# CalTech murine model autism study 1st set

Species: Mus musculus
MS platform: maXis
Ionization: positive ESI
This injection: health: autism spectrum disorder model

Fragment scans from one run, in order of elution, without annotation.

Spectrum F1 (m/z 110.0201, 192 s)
strong (>30%): 77.997 87.006
medium (5-30%): 83.999 90.009 98.016 99.012 100.010

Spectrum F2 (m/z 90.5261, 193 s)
strong (>30%): 87.005
medium (5-30%): 77.999 79.017 88.003 88.021

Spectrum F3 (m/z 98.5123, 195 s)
strong (>30%): 87.005 96.011

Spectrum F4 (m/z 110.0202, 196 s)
strong (>30%): 77.998 78.998 82.996 87.000 96.013 99.015
medium (5-30%): 88.001 99.947 100.014

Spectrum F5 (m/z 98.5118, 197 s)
strong (>30%): 87.004
medium (5-30%): 78.500 88.951

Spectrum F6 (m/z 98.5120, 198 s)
strong (>30%): 78.496 87.004 88.007 98.513

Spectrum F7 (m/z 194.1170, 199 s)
strong (>30%): 135.045 194.119
medium (5-30%): 90.950 115.951 121.976 135.003 136.050 140.964 146.993 150.054 153.975 158.010 161.092 162.900 167.029 171.986 173.985 190.029

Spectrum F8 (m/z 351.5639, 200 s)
strong (>30%): 119.037 130.050 157.994 181.058 182.035 187.040 218.230 226.079 229.040 238.063 239.006 257.078 262.055 265.092 270.294 287.044 289.048 296.036

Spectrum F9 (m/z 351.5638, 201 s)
strong (>30%): 130.050 139.096 181.061 211.078 231.015 257.079 271.056 287.044
medium (5-30%): 136.933 145.074 188.003 197.023 200.015 209.021 209.975 213.086 320.045 323.056

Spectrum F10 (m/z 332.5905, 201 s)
strong (>30%): 84.046 130.050 261.125 284.104
medium (5-30%): 142.086 142.969 157.115 161.010 165.106 177.034 201.085 205.101 216.085 226.051 252.047 252.093 268.039 291.084

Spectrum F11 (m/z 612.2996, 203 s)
strong (>30%): 612.301
medium (5-30%): 155.082 181.098 199.111 230.106 242.116 252.135 253.137 260.124 353.180 458.231 515.248
weak (<5%): 143.053 307.181 325.181 335.176 516.244 564.832

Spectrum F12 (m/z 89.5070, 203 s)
strong (>30%): 87.004
medium (5-30%): 77.998
weak (<5%): 86.012 89.508

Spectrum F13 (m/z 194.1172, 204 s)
strong (>30%): 194.119
medium (5-30%): 75.033 132.963 135.043 136.011 148.987 152.941 153.978 154.092 165.007 170.017 170.951 171.975 172.991
weak (<5%): 109.985 167.032

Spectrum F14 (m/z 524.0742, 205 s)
strong (>30%): 136.061 348.072
medium (5-30%): 250.105 250.882 268.166 293.093 316.889 339.976 411.973 426.987 428.038 442.482 481.959 491.080 499.965 521.247 521.771 522.262

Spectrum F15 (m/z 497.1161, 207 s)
strong (>30%): 136.063 177.032 348.069 428.038 437.151 497.111
medium (5-30%): 131.049 137.043 137.065 159.057 261.126 288.014 295.096 429.043 429.069 437.205 464.127 476.720

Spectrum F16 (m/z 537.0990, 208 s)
strong (>30%): 136.061 428.040 508.005 537.101
medium (5-30%): 231.041 237.085 261.126 308.092 335.070 397.907 438.154 464.123 465.692 498.490 509.009 510.013 511.519 526.471

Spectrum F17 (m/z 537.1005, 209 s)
strong (>30%): 136.061 508.001 537.095
medium (5-30%): 130.051 130.084 177.034 192.016 231.047 245.067 256.903 261.120 428.038 438.153 439.158 498.498 500.996 503.436 534.201

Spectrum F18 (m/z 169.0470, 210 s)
strong (>30%): 169.049
medium (5-30%): 81.072 89.058 100.991 101.058 111.082 123.984 124.027 127.007 131.000 135.978 144.997 151.096 164.024
weak (<5%): 110.973 157.991

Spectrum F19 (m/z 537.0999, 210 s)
strong (>30%): 136.062 537.097
medium (5-30%): 119.034 126.066 130.055 133.060 155.028 177.027 288.068 310.093 335.078 402.964 428.041 429.048 437.157 464.259 481.006 527.190

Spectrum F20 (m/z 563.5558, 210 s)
strong (>30%): 136.062 314.041 428.032 563.548
medium (5-30%): 177.031 217.134 218.071 250.877 331.066 347.016 393.997 410.030 412.019 464.126 507.997 511.950 559.050 561.927

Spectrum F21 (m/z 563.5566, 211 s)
strong (>30%): 136.062 314.036 428.040 508.007 563.559
medium (5-30%): 214.071 219.995 233.074 312.047 313.026 316.125 330.067 345.003 438.997 463.944 532.078 534.235 561.286

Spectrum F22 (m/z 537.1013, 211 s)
strong (>30%): 136.061 508.002 537.098
medium (5-30%): 148.080 208.998 292.083 316.077 340.988 346.994 385.047 392.287 396.694 428.041 430.347 437.163 449.208 521.752 528.082

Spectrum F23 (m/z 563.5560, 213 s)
strong (>30%): 136.061 395.017 428.037 507.997 563.557
medium (5-30%): 137.061 169.041 213.127 227.139 245.059 313.048 314.044 346.010 410.030 463.942 543.920 561.297 561.764

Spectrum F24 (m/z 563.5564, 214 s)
strong (>30%): 136.062 428.034 508.001 563.552
medium (5-30%): 214.990 261.126 306.081 314.042 318.119 348.010 395.005 410.016 429.032 472.533 509.002 510.022 541.545 561.921

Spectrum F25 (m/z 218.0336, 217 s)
strong (>30%): 86.097 98.976 116.984 121.009 143.086 155.924 159.070 174.987 175.977 177.006 178.021 185.083 187.119 187.930 195.012 200.983 206.187 210.131

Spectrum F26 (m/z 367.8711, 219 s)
strong (>30%): 104.052 129.102 146.062 173.090 174.057
medium (5-30%): 84.043 98.062 102.054 130.083 147.109 183.079 201.084 240.136 254.149 304.188 305.105 315.198 353.874

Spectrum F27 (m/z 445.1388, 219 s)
strong (>30%): 136.062 162.022 178.072 213.068 442.242
medium (5-30%): 76.024 115.078 144.007 316.098 321.859 370.105 393.724 400.198 439.257 441.420 442.298 442.454 442.770

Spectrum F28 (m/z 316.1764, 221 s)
strong (>30%): 316.173
medium (5-30%): 85.029 86.096 109.065 136.041 136.061 137.062 139.070 197.106 209.193 211.098 233.008 239.092 254.172 257.107 275.041 294.871 306.181

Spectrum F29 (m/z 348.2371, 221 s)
strong (>30%): 136.061 348.236
medium (5-30%): 85.028 116.067 123.116 136.083 147.113 156.115 159.076 169.133 192.109 199.182 209.010 243.077 245.974 263.746 308.064 346.194

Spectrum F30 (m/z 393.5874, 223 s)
strong (>30%): 136.061 348.068
medium (5-30%): 172.088 243.087 255.144 341.126 349.076
weak (<5%): 119.037 129.102 137.066 178.071 197.090 198.072 199.069 224.110 226.099 232.085 324.123
